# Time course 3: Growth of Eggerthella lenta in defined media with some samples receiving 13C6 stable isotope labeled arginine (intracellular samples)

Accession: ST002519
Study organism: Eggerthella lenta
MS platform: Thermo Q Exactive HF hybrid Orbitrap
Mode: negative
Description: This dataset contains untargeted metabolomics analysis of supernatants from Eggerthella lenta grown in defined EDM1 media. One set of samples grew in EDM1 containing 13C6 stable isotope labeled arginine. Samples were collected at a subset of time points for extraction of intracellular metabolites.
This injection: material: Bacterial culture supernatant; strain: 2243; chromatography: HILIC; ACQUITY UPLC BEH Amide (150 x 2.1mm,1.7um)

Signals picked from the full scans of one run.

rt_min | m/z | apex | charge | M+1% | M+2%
2.37 | 82.9542 | 3.7e4 | - | - | -
2.37 | 174.0157 | 3.5e4 | - | - | -
2.37 | 146.9715 | 2.4e4 | - | - | -
2.37 | 231.9983 | 2.1e4 | - | - | -
2.37 | 110.6914 | 1.9e4 | - | - | -
2.37 | 324.9382 | 1.5e4 | - | - | -
2.38 | 136.8632 | 1.2e5 | - | - | -
2.38 | 98.9492 | 6.1e4 | - | - | -
2.38 | 190.9760 | 2.7e4 | - | - | -
2.38 | 84.9513 | 1.7e4 | - | - | -
2.38 | 174.9264 | 1.5e4 | - | - | -
2.38 | 135.9711 | 1.4e4 | - | - | -
2.39 | 183.0333 | 2.2e4 | - | - | -
2.39 | 217.1084 | 1.5e4 | - | - | -
2.40 | 111.0254 | 4.8e4 | - | - | -
2.42 | 291.9765 | 1.4e4 | - | - | -
2.43 | 202.0909 | 5.9e4 | - | - | -
2.43 | 188.0752 | 4.4e4 | - | - | -
2.43 | 274.9863 | 3.0e4 | - | - | -
2.43 | 190.8822 | 2.4e4 | - | - | -
2.43 | 146.9413 | 2.3e4 | - | - | -
2.43 | 214.8249 | 2.0e4 | - | - | -
2.43 | 212.0210 | 1.9e4 | - | - | -
2.43 | 281.9489 | 1.6e4 | - | - | -
2.44 | 257.8195 | 1.3e5 | - | - | -
2.44 | 118.0510 | 1.2e5 | - | - | -
2.44 | 128.0176 | 8.1e4 | - | - | -
2.44 | 259.8164 | 4.2e4 | - | - | -
2.44 | 206.0824 | 3.3e4 | - | - | -
2.44 | 261.8926 | 2.7e4 | - | - | -
2.44 | 187.0614 | 2.3e4 | - | - | -
2.44 | 172.0075 | 1.5e4 | - | - | -
2.44 | 297.8694 | 1.4e4 | - | - | -
2.45 | 255.8224 | 1.4e5 | - | - | -
2.45 | 147.0663 | 3.0e4 | - | - | -
2.45 | 146.9061 | 2.2e4 | - | - | -
2.45 | 308.9666 | 1.6e4 | - | - | -
2.45 | 299.8665 | 1.5e4 | - | - | -
2.47 | 128.9330 | 2.6e4 | - | - | -
2.48 | 91.0204 | 4.5e4 | - | - | -
2.48 | 126.9360 | 4.3e4 | - | - | -
2.48 | 315.8336 | 3.9e4 | - | - | -
2.48 | 185.9477 | 1.9e4 | - | - | -
2.48 | 157.9313 | 1.7e4 | - | - | -
2.48 | 214.8682 | 1.5e4 | - | - | -
2.48 | 163.0401 | 1.5e4 | - | - | -
2.48 | 168.9895 | 1.4e4 | - | - | -
2.49 | 265.8510 | 4.7e4 | - | - | -
2.49 | 317.8305 | 3.0e4 | - | - | -
2.49 | 112.9806 | 1.6e4 | - | - | -
2.49 | 354.0320 | 1.3e4 | - | - | -
2.50 | 149.0278 | 1.3e5 | - | - | -
2.50 | 153.9001 | 3.2e4 | - | - | -
2.50 | 229.8744 | 2.3e4 | - | - | -
2.50 | 403.8318 | 1.4e4 | - | - | -
2.51 | 342.0880 | 2.2e4 | - | - | -
2.51 | 118.0299 | 1.5e4 | - | - | -
2.51 | 190.9385 | 1.5e4 | - | - | -
2.51 | 192.9108 | 1.4e4 | - | - | -
2.53 | 165.0226 | 3.7e4 | - | - | -
2.53 | 326.0368 | 2.9e4 | - | - | -
2.53 | 214.8244 | 1.6e4 | - | - | -
2.55 | 135.0106 | 8.8e4 | - | - | -
2.55 | 253.0931 | 6.9e4 | 1 | 12 | -
2.55 | 103.0402 | 6.2e4 | - | - | -
2.56 | 355.0760 | 2.7e4 | - | - | -
2.58 | 321.2108 | 1.7e4 | - | - | -
2.58 | 260.9164 | 1.5e4 | - | - | -
2.58 | 185.8959 | 1.5e4 | - | - | -
2.58 | 248.8874 | 1.3e4 | - | - | -
2.59 | 304.0789 | 1.9e5 | 1 | 10 | -
2.59 | 130.0510 | 1.0e5 | - | - | -
2.59 | 241.0832 | 8.8e4 | 1 | 12 | -
2.59 | 134.0141 | 3.8e4 | - | - | -
2.59 | 277.0599 | 3.5e4 | - | - | -
2.59 | 128.8781 | 2.0e4 | - | - | -
2.59 | 187.8145 | 1.8e4 | - | - | -
2.59 | 231.8655 | 1.7e4 | - | - | -
2.59 | 206.9219 | 1.4e4 | - | - | -
2.60 | 133.0121 | 9.0e4 | - | - | -
2.60 | 91.0204 | 4.7e4 | - | - | -
2.60 | 190.9791 | 2.3e4 | - | - | -
2.60 | 132.0152 | 2.1e4 | - | - | -
2.60 | 214.9407 | 1.5e4 | - | - | -
2.60 | 278.1513 | 1.4e4 | - | - | -
2.61 | 113.0084 | 3.8e4 | - | - | -
2.63 | 130.0874 | 2.0e5 | - | - | -
2.63 | 386.8417 | 4.9e4 | - | - | -
2.63 | 348.0858 | 1.9e4 | - | - | -
2.64 | 339.8386 | 4.7e4 | - | - | -
2.65 | 212.1297 | 2.2e4 | - | - | -
2.65 | 61.9899 | 1.8e4 | - | - | -
2.66 | 118.0510 | 1.3e5 | - | - | -
2.66 | 245.0934 | 3.3e4 | - | - | -
2.66 | 87.0452 | 2.6e4 | - | - | -
2.66 | 201.9834 | 2.5e4 | - | - | -
2.66 | 212.1330 | 2.3e4 | - | - | -
2.66 | 230.9600 | 2.2e4 | - | - | -
2.69 | 156.9977 | 1.3e4 | - | - | -
2.70 | 155.0021 | 2.0e5 | - | - | -
2.70 | 115.0150 | 5.0e4 | - | - | -
2.71 | 145.0315 | 4.2e4 | - | - | -
2.71 | 191.0734 | 3.6e4 | - | - | -
2.71 | 161.0433 | 3.3e4 | - | - | -
2.71 | 188.0423 | 1.7e4 | - | - | -
2.72 | 91.0195 | 5.4e4 | - | - | -
2.72 | 117.0002 | 4.2e4 | - | - | -
2.72 | 113.0074 | 4.1e4 | - | - | -
2.72 | 205.0505 | 3.4e4 | - | - | -
2.72 | 233.0455 | 2.9e4 | - | - | -
2.72 | 232.0490 | 2.8e4 | - | - | -
2.72 | 263.8527 | 2.7e4 | - | - | -
2.72 | 204.0542 | 2.4e4 | - | - | -
2.72 | 189.0384 | 2.2e4 | - | - | -
2.72 | 146.9717 | 2.1e4 | - | - | -
2.72 | 160.0472 | 1.7e4 | - | - | -
2.72 | 95.0252 | 1.5e4 | - | - | -
2.72 | 150.0021 | 1.4e4 | - | - | -
2.72 | 163.0057 | 1.4e4 | - | - | -
2.74 | 179.0145 | 5.8e4 | - | - | -
2.74 | 140.9862 | 4.8e4 | - | - | -
2.74 | 219.0102 | 3.3e4 | - | - | -
2.75 | 168.0130 | 2.6e4 | - | - | -
2.78 | 178.0183 | 5.4e4 | - | - | -
2.78 | 131.0137 | 3.3e4 | - | - | -
2.78 | 203.0158 | 2.8e4 | - | - | -
2.78 | 175.0206 | 2.6e4 | - | - | -
2.78 | 130.0173 | 2.5e4 | - | - | -
2.78 | 150.0234 | 2.2e4 | - | - | -
2.78 | 246.0089 | 2.2e4 | - | - | -
2.78 | 231.8684 | 1.4e4 | - | - | -
2.78 | 273.0016 | 1.4e4 | - | - | -
2.79 | 134.0143 | 1.3e5 | - | - | -
2.79 | 61.0102 | 1.0e5 | - | - | -
2.79 | 249.0212 | 1.0e5 | - | - | -
2.79 | 159.0086 | 1.0e5 | - | - | -
2.79 | 151.0228 | 9.8e4 | - | - | -
2.79 | 158.0122 | 7.6e4 | - | - | -
2.79 | 174.0595 | 7.2e4 | - | - | -
2.79 | 177.0192 | 7.1e4 | - | - | -
2.79 | 220.0300 | 5.4e4 | - | - | -
2.79 | 196.0079 | 5.3e4 | - | - | -
2.79 | 61.9796 | 4.7e4 | - | - | -
2.79 | 90.9883 | 4.7e4 | - | - | -
2.79 | 247.0052 | 4.5e4 | - | - | -
2.79 | 202.9982 | 4.3e4 | - | - | -
2.79 | 103.0246 | 3.6e4 | - | - | -
2.79 | 112.9642 | 3.5e4 | - | - | -
2.79 | 107.0129 | 3.5e4 | - | - | -
2.79 | 207.8370 | 3.2e4 | - | - | -
2.79 | 174.0243 | 2.9e4 | - | - | -
2.79 | 202.0193 | 2.8e4 | - | - | -
2.79 | 131.0194 | 2.5e4 | - | - | -
2.79 | 91.0003 | 2.1e4 | - | - | -
2.79 | 152.0008 | 2.0e4 | - | - | -
2.79 | 106.0165 | 2.0e4 | - | - | -
2.79 | 212.0634 | 1.5e4 | - | - | -
2.79 | 201.0230 | 1.3e4 | - | - | -
2.80 | 88.0089 | 9.6e4 | - | - | -
2.80 | 150.0264 | 4.8e4 | - | - | -
2.80 | 84.0092 | 3.1e4 | - | - | -
2.80 | 195.0115 | 3.0e4 | - | - | -
2.80 | 195.0269 | 1.9e4 | - | - | -
2.80 | 157.0507 | 1.5e4 | - | - | -
2.80 | 246.0262 | 1.4e4 | - | - | -
2.81 | 203.0214 | 1.4e5 | 1 | 6 | -
2.81 | 221.0260 | 5.0e4 | - | - | -
2.81 | 218.0133 | 4.5e4 | - | - | -
2.81 | 247.0286 | 4.4e4 | - | - | -
2.81 | 212.0202 | 2.4e4 | - | - | -
2.81 | 91.0070 | 2.0e4 | - | - | -
2.81 | 194.0306 | 1.8e4 | - | - | -
2.81 | 223.0218 | 1.8e4 | - | - | -
2.81 | 137.9912 | 1.3e4 | - | - | -
2.82 | 132.0158 | 1.9e5 | - | - | -
2.82 | 248.0249 | 1.0e5 | - | - | -
2.82 | 160.9356 | 5.7e4 | - | - | -
2.82 | 87.0088 | 4.0e4 | - | - | -
2.82 | 164.9840 | 2.5e4 | - | - | -
2.82 | 60.0138 | 2.0e4 | - | - | -
2.82 | 219.0334 | 2.0e4 | - | - | -
2.82 | 233.0091 | 1.7e4 | - | - | -
2.82 | 232.0126 | 1.5e4 | - | - | -
2.84 | 111.0201 | 2.1e5 | - | - | -
2.84 | 176.0230 | 4.5e4 | - | - | -
2.84 | 161.0071 | 3.0e4 | - | - | -
2.84 | 133.9918 | 2.8e4 | - | - | -
2.84 | 151.0198 | 2.1e4 | - | - | -
2.84 | 210.9897 | 2.1e4 | - | - | -
2.84 | 222.0255 | 1.7e4 | - | - | -
2.84 | 140.9939 | 1.5e4 | - | - | -
2.84 | 351.8678 | 1.3e4 | - | - | -
2.91 | 61.9903 | 1.7e4 | - | - | -
2.91 | 202.0250 | 1.5e4 | - | - | -
2.92 | 111.0201 | 1.6e5 | - | - | -
2.92 | 91.0196 | 5.1e4 | - | - | -
2.92 | 140.9862 | 5.1e4 | - | - | -
2.92 | 61.9972 | 4.9e4 | - | - | -
2.92 | 138.9877 | 4.7e4 | - | - | -
2.92 | 113.0076 | 3.6e4 | - | - | -
2.92 | 238.9125 | 3.3e4 | - | - | -
2.92 | 178.0511 | 2.8e4 | - | - | -
2.92 | 117.0002 | 2.8e4 | - | - | -
2.92 | 190.9770 | 2.4e4 | - | - | -
2.92 | 157.0159 | 2.1e4 | - | - | -
2.92 | 159.9392 | 1.7e4 | - | - | -
2.92 | 160.0108 | 1.4e4 | - | - | -
2.94 | 203.0928 | 1.6e4 | - | - | -
2.96 | 190.8816 | 2.5e4 | - | - | -
2.96 | 190.9175 | 1.4e4 | - | - | -
2.98 | 146.9058 | 1.7e4 | - | - | -
2.98 | 231.8653 | 1.4e4 | - | - | -
2.99 | 102.9489 | 2.0e5 | - | - | -
2.99 | 115.0401 | 7.7e4 | - | - | -
2.99 | 92.9200 | 1.7e4 | - | - | -
2.99 | 273.0732 | 1.4e4 | - | - | -
3.00 | 68.9959 | 1.8e5 | - | - | -
3.00 | 144.9433 | 8.2e4 | - | - | -
3.00 | 113.0088 | 3.1e4 | - | - | -
3.00 | 146.9714 | 1.7e4 | - | - | -
3.00 | 136.9914 | 1.5e4 | - | - | -
3.05 | 169.9919 | 1.3e4 | - | - | -
3.06 | 190.0545 | 2.0e5 | - | - | -
3.09 | 214.8240 | 1.3e4 | - | - | -
3.10 | 112.9630 | 3.6e4 | - | - | -
3.10 | 205.8399 | 2.9e4 | - | - | -
3.10 | 146.9413 | 2.0e4 | - | - | -
3.11 | 104.0209 | 1.1e5 | - | - | -
3.11 | 89.0245 | 1.0e5 | - | - | -
3.11 | 148.0616 | 3.0e4 | - | - | -
3.11 | 124.9550 | 2.2e4 | - | - | -
3.11 | 146.9702 | 1.6e4 | - | - | -
3.11 | 215.0744 | 1.5e4 | - | - | -
3.16 | 190.9179 | 1.4e4 | - | - | -
3.17 | 191.0570 | 2.3e4 | - | - | -
3.17 | 200.0753 | 1.4e4 | - | - | -
3.19 | 112.9810 | 1.6e4 | - | - | -
3.21 | 140.9861 | 5.1e4 | - | - | -
3.23 | 212.0634 | 1.4e4 | - | - | -
3.26 | 112.9909 | 1.7e4 | - | - | -
3.26 | 185.8960 | 1.5e4 | - | - | -
3.29 | 187.8129 | 1.7e4 | - | - | -
3.30 | 218.1035 | 7.1e4 | - | - | -
3.31 | 102.9489 | 1.8e5 | - | - | -
3.31 | 165.0226 | 3.8e4 | - | - | -
3.31 | 281.0994 | 1.5e4 | - | - | -
3.34 | 90.9881 | 5.0e4 | - | - | -
3.34 | 140.9861 | 5.0e4 | - | - | -
3.34 | 91.0204 | 4.4e4 | - | - | -
3.34 | 129.9758 | 4.0e4 | - | - | -
3.34 | 112.9635 | 3.4e4 | - | - | -
3.34 | 190.9789 | 1.7e4 | - | - | -
3.35 | 171.0431 | 1.1e5 | - | - | -
3.35 | 173.0401 | 3.4e4 | - | - | -
3.35 | 198.0620 | 2.6e4 | - | - | -
3.37 | 168.0667 | 2.4e4 | - | - | -
3.37 | 233.9834 | 2.0e4 | - | - | -
3.37 | 249.0594 | 1.8e4 | - | - | -
3.37 | 91.0004 | 1.6e4 | - | - | -
3.37 | 187.9098 | 1.6e4 | - | - | -
3.37 | 161.0628 | 1.5e4 | - | - | -
3.38 | 112.9646 | 2.3e4 | - | - | -
3.38 | 212.1344 | 1.8e4 | - | - | -
3.38 | 214.9405 | 1.6e4 | - | - | -
3.41 | 190.8800 | 2.0e4 | - | - | -
3.41 | 187.8136 | 1.7e4 | - | - | -
3.41 | 368.8580 | 1.5e4 | - | - | -
3.43 | 133.0507 | 8.9e4 | - | - | -
3.43 | 221.9030 | 2.8e4 | - | - | -
3.43 | 119.9470 | 2.7e4 | - | - | -
3.43 | 214.9372 | 1.9e4 | - | - | -
3.43 | 173.0456 | 1.7e4 | - | - | -
3.43 | 91.0002 | 1.7e4 | - | - | -
3.43 | 294.1800 | 1.5e4 | - | - | -
3.44 | 137.0357 | 1.0e5 | - | - | -
3.44 | 93.0459 | 1.8e4 | - | - | -
3.44 | 231.8661 | 1.5e4 | - | - | -
3.44 | 292.8702 | 1.4e4 | - | - | -
3.45 | 144.9434 | 6.1e4 | - | - | -
3.45 | 309.1017 | 3.9e4 | - | - | -
3.45 | 357.2222 | 2.4e4 | - | - | -
3.45 | 212.0872 | 1.4e4 | - | - | -
3.46 | 212.0185 | 2.2e4 | - | - | -
3.46 | 102.9569 | 1.6e4 | - | - | -
3.48 | 163.8975 | 2.4e4 | - | - | -
3.49 | 91.0193 | 4.8e4 | - | - | -
3.53 | 273.0653 | 1.4e4 | - | - | -
3.54 | 146.9713 | 1.4e4 | - | - | -
3.55 | 165.0013 | 1.3e4 | - | - | -
3.57 | 140.9861 | 5.9e4 | - | - | -
3.57 | 134.0143 | 3.7e4 | - | - | -
3.57 | 192.9110 | 1.3e4 | - | - | -
3.58 | 388.8421 | 1.8e4 | - | - | -
3.58 | 112.9808 | 1.4e4 | - | - | -
3.62 | 89.0245 | 1.9e5 | - | - | -
3.62 | 214.9375 | 1.9e4 | - | - | -
3.62 | 187.9076 | 1.7e4 | - | - | -
3.62 | 225.0883 | 1.6e4 | - | - | -
3.63 | 231.9959 | 1.5e4 | - | - | -
3.64 | 172.8679 | 2.7e4 | - | - | -
3.64 | 218.8764 | 2.1e4 | - | - | -
3.66 | 116.9210 | 4.2e4 | - | - | -
3.66 | 219.8456 | 4.1e4 | - | - | -
3.66 | 263.9199 | 1.4e4 | - | - | -
3.67 | 118.0510 | 1.2e5 | - | - | -
3.67 | 315.8336 | 4.7e4 | 1 | 15 | 88
3.67 | 229.0389 | 2.8e4 | - | - | -
3.67 | 181.0508 | 2.3e4 | - | - | -
3.67 | 223.9086 | 1.4e4 | - | - | -
3.68 | 134.8947 | 1.8e4 | - | - | -
3.69 | 61.9974 | 4.1e4 | - | - | -
3.69 | 187.9096 | 1.7e4 | - | - | -
3.69 | 146.9715 | 1.6e4 | - | - | -
3.72 | 128.0103 | 4.8e4 | - | - | -
3.73 | 261.8928 | 2.9e4 | - | - | -
3.73 | 253.8271 | 1.7e4 | - | - | -
3.74 | 185.0069 | 5.2e4 | - | - | -
3.74 | 299.8664 | 2.2e4 | - | - | -
3.74 | 112.9906 | 1.8e4 | - | - | -
3.74 | 138.0197 | 1.4e4 | - | - | -
3.76 | 73.0295 | 1.9e5 | - | - | -
3.76 | 197.8081 | 9.3e4 | - | - | -
3.76 | 130.0510 | 8.9e4 | - | - | -
3.76 | 161.0264 | 5.6e4 | - | - | -
3.76 | 165.0225 | 3.5e4 | - | - | -
3.76 | 235.9195 | 3.1e4 | - | - | -
3.76 | 261.9420 | 2.8e4 | - | - | -
3.76 | 284.9318 | 2.7e4 | - | - | -
3.76 | 224.8272 | 2.5e4 | - | - | -
3.76 | 311.9245 | 2.3e4 | - | - | -
3.76 | 242.8922 | 1.9e4 | - | - | -
3.76 | 258.8193 | 1.8e4 | - | - | -
3.76 | 244.8893 | 1.7e4 | - | - | -
3.76 | 271.9086 | 1.7e4 | - | - | -
3.76 | 310.9476 | 1.7e4 | - | - | -
3.76 | 223.9002 | 1.5e4 | - | - | -
3.76 | 160.0300 | 1.5e4 | - | - | -
3.76 | 169.8342 | 1.4e4 | - | - | -
3.76 | 114.0197 | 1.4e4 | - | - | -
3.77 | 216.9442 | 2.1e5 | - | - | -
3.77 | 100.9337 | 1.9e5 | - | - | -
3.77 | 206.9155 | 1.6e5 | - | - | -
3.77 | 99.0089 | 1.6e5 | - | - | -
3.77 | 233.9357 | 1.2e5 | - | - | -
3.77 | 116.9960 | 1.1e5 | - | - | -
3.77 | 201.9971 | 1.1e5 | - | - | -
3.77 | 117.0437 | 8.5e4 | - | - | -
3.77 | 259.8164 | 7.8e4 | - | - | -
3.77 | 241.8847 | 6.7e4 | - | - | -
3.77 | 117.0243 | 6.1e4 | - | - | -
3.77 | 288.9656 | 6.1e4 | - | - | -
3.77 | 277.8611 | 5.8e4 | - | - | -
3.77 | 257.0282 | 4.8e4 | - | - | -
3.77 | 243.8814 | 4.1e4 | - | - | -
3.77 | 269.9114 | 4.1e4 | - | - | -
3.77 | 282.8413 | 3.3e4 | - | - | -
3.77 | 117.0154 | 3.2e4 | - | - | -
3.77 | 199.9420 | 3.2e4 | - | - | -
3.77 | 222.8300 | 3.2e4 | - | - | -
3.77 | 263.8898 | 2.4e4 | - | - | -
3.77 | 281.8551 | 2.4e4 | - | - | -
3.77 | 298.9306 | 2.4e4 | - | - | -
3.77 | 218.9445 | 2.4e4 | - | - | -
3.77 | 172.9543 | 2.3e4 | - | - | -
3.77 | 297.8694 | 2.2e4 | - | - | -
3.77 | 256.8224 | 2.2e4 | - | - | -
3.77 | 379.8653 | 2.1e4 | - | - | -
3.77 | 99.0453 | 2.1e4 | - | - | -
3.77 | 187.8140 | 2.0e4 | - | - | -
3.77 | 237.9305 | 1.9e4 | - | - | -
3.77 | 117.0280 | 1.5e4 | - | - | -
3.77 | 204.9201 | 1.4e4 | - | - | -
3.77 | 231.8687 | 1.4e4 | - | - | -
3.77 | 212.0872 | 1.4e4 | - | - | -
3.77 | 287.9579 | 1.4e4 | - | - | -
3.77 | 186.1137 | 1.3e4 | - | - | -
3.78 | 143.0350 | 1.0e5 | 1 | 7 | -
3.78 | 257.9476 | 7.4e4 | - | - | -
3.78 | 279.8580 | 5.3e4 | - | - | -
3.78 | 208.9123 | 4.3e4 | - | - | -
3.78 | 296.9300 | 3.7e4 | - | - | -
3.78 | 174.9780 | 2.8e4 | - | - | -
3.78 | 113.9263 | 2.4e4 | - | - | -
3.78 | 301.8956 | 2.3e4 | - | - | -
3.78 | 231.0125 | 2.2e4 | - | - | -
3.78 | 217.9710 | 1.7e4 | - | - | -
3.78 | 260.9704 | 1.4e4 | - | - | -
3.79 | 117.0421 | 8.6e4 | - | - | -
3.79 | 117.0146 | 4.0e4 | - | - | -
3.79 | 173.0932 | 3.5e4 | - | - | -
3.79 | 245.9475 | 1.5e4 | - | - | -
3.79 | 180.0150 | 1.4e4 | - | - | -
3.79 | 364.8745 | 1.4e4 | - | - | -
3.84 | 176.0388 | 3.3e4 | - | - | -
3.88 | 90.0278 | 3.8e4 | - | - | -
3.88 | 221.8426 | 3.0e4 | - | - | -
3.88 | 174.0021 | 2.2e4 | - | - | -
3.88 | 212.0390 | 1.7e4 | - | - | -
3.88 | 142.9290 | 1.3e4 | - | - | -
3.89 | 135.0107 | 8.5e4 | - | - | -
